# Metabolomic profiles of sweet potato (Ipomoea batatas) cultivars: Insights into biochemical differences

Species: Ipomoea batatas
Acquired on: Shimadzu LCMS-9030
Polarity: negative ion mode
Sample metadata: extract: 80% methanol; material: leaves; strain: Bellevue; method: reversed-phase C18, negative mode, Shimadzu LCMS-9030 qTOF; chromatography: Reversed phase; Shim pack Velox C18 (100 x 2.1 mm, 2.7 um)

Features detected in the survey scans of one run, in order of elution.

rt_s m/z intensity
215 404.1504 1.5e3
215 563.1360 1.2e3
215 945.2299 1.2e3
215 517.1566 2.5e3
215 913.2130 1.8e3
215 787.1942 2.3e3
215 407.1688 1.5e3
215 577.1267 1.4e3
215 613.1381 1.2e3
215 437.1456 1.2e3
215 353.5534 1.1e3
215 424.0767 9.8e2
215 713.1696 1.3e3
215 545.1331 1.2e3
215 493.1366 9.6e2
215 353.1753 9.4e2
216 666.1648 1.2e3
216 977.2152 2.9e3
216 819.2212 2.6e3
216 553.1314 1.3e3
216 629.0748 1.1e3
216 397.1146 2.0e3
216 481.1133 1.5e3
216 555.1198 1.4e3
216 563.1605 1.4e3
216 623.3163 1.2e3
216 391.1404 1.0e3
216 531.3535 9.6e2
216 425.1668 9.5e2
216 739.1825 3.7e3
216 295.0827 3.2e3
216 887.2229 2.1e3
216 465.1045 1.4e3
216 724.1773 9.6e2
216 547.1111 2.4e3
216 433.2088 9.4e2
216 551.1781 9.4e2
217 665.1725 2.4e3
217 891.2003 1.9e3
217 938.2664 1.6e3
217 487.1312 1.5e3
217 693.1673 1.2e3
217 915.2218 1.0e3
217 592.1253 9.8e2
217 718.1762 1.4e3
217 855.2059 1.1e3
217 940.2489 9.4e2
217 819.1809 1.9e3
217 613.1425 1.5e3
217 570.1296 1.3e3
217 395.1927 2.9e3
217 769.2042 2.3e3
217 924.2511 2.0e3
217 905.2380 1.7e3
217 195.0299 1.6e3
217 801.1856 1.1e3
217 561.1261 1.1e3
218 482.1214 2.6e3
218 718.6785 1.0e3
218 939.2424 1.5e3
218 737.1799 1.4e3
218 481.1048 1.1e3
218 917.2384 3.8e3
218 643.1642 1.4e3
218 489.1106 1.3e3
218 907.2190 1.3e3
218 789.1927 1.1e3
218 569.1243 2.1e3
218 433.0981 1.8e3
218 487.1263 1.3e3
218 609.1476 1.2e3
218 983.2538 1.2e3
218 995.2360 1.1e3
218 483.1168 2.2e3
218 167.0349 1.3e3
218 785.1641 9.4e2
219 351.1295 1.9e3
219 953.2364 1.6e3
219 535.6316 1.4e3
219 401.1453 1.3e3
219 788.1962 1.2e3
219 695.1710 1.1e3
219 641.1197 1.1e3
219 451.1044 1.9e3
219 732.1749 1.7e3
219 623.1631 1.5e3
219 399.1300 1.5e3
219 868.2046 2.7e3
219 482.6238 1.3e3
219 483.6181 1.2e3
219 818.1781 1.0e3
219 468.1632 9.6e2
219 556.6362 2.8e3
219 475.1187 1.2e3
219 577.1293 1.1e3
219 725.1761 1.0e3
219 643.0450 2.1e3
219 532.2473 2.0e3
219 839.1858 1.3e3
219 747.1799 1.2e3
220 531.2545 3.7e3
220 535.1314 3.2e3
220 543.0462 2.7e3
220 507.1161 1.8e3
220 829.1867 1.1e3
220 371.0987 2.6e3
220 547.1443 2.0e3
220 562.1332 1.5e3
220 772.3853 1.3e3
220 401.0890 9.9e2
220 467.1598 3.6e3
220 516.1222 1.7e3
220 553.0986 1.4e3
220 473.1292 1.3e3
220 789.1891 1.1e3
220 835.2126 2.3e3
220 899.2270 1.9e3
220 953.2486 1.7e3
220 721.2004 1.3e3
221 369.0830 2.7e3
221 365.0521 1.5e3
221 998.2185 1.3e3
221 695.1607 1.3e3
221 807.1786 1.2e3
221 943.2320 1.1e3
221 772.0547 1.0e3
221 841.2067 3.8e3
221 817.1727 2.0e3
221 624.9917 3.9e3
221 206.0823 1.8e3
221 833.1952 1.3e3
221 618.1835 1.2e3
221 491.1785 1.2e3
221 836.2151 1.1e3
221 626.8436 2.3e3
221 307.0845 1.9e3
221 919.1979 1.2e3
221 626.6324 1.7e3
221 625.8388 1.6e3
221 626.0913 1.4e3
222 626.2967 4.2e3
222 203.0924 3.5e3
222 736.2197 2.2e3
222 626.2583 2.1e3
222 857.2020 1.9e3
222 625.8723 1.8e3
222 625.9528 1.6e3
222 997.2509 1.5e3
222 626.5747 1.4e3
222 625.7836 1.3e3
222 626.8127 1.1e3
222 876.2271 2.9e3
222 625.6682 1.6e3
222 626.5118 1.1e3
222 625.8172 1.1e3
222 929.2415 3.7e3
222 626.8734 2.1e3
222 421.1659 1.1e3
222 991.2052 1.1e3
222 587.1054 1.0e3
222 247.0823 9.8e2
222 625.8497 1.8e3
222 996.2608 1.6e3
222 626.6936 1.5e3
222 626.7891 1.5e3
222 271.0252 9.5e2
223 641.1527 2.9e3
223 626.9029 1.8e3
223 625.5989 1.4e3
223 625.7633 1.3e3
223 627.0698 1.0e3
223 627.2363 9.6e2
223 723.1162 2.6e3
223 626.3371 2.4e3
223 338.0965 2.0e3
223 431.1930 2.0e3
223 625.9838 1.8e3
223 626.9615 1.6e3
223 299.9592 1.6e3
223 625.7920 2.0e3
223 627.3128 1.9e3
223 626.4235 1.6e3
223 627.1051 1.3e3
223 625.4685 1.0e3
223 643.1644 1.0e3
223 626.5454 9.6e2
223 626.0178 4.0e3
223 385.1146 3.5e3
223 626.9310 1.7e3
223 625.4031 1.7e3
223 626.7243 1.5e3
223 950.2682 1.2e3
224 961.2277 2.1e3
224 625.6141 2.1e3
224 625.4388 1.6e3
224 993.4332 1.2e3
224 707.1249 1.2e3
224 663.1172 2.6e3
224 625.5036 1.7e3
224 625.9280 1.5e3
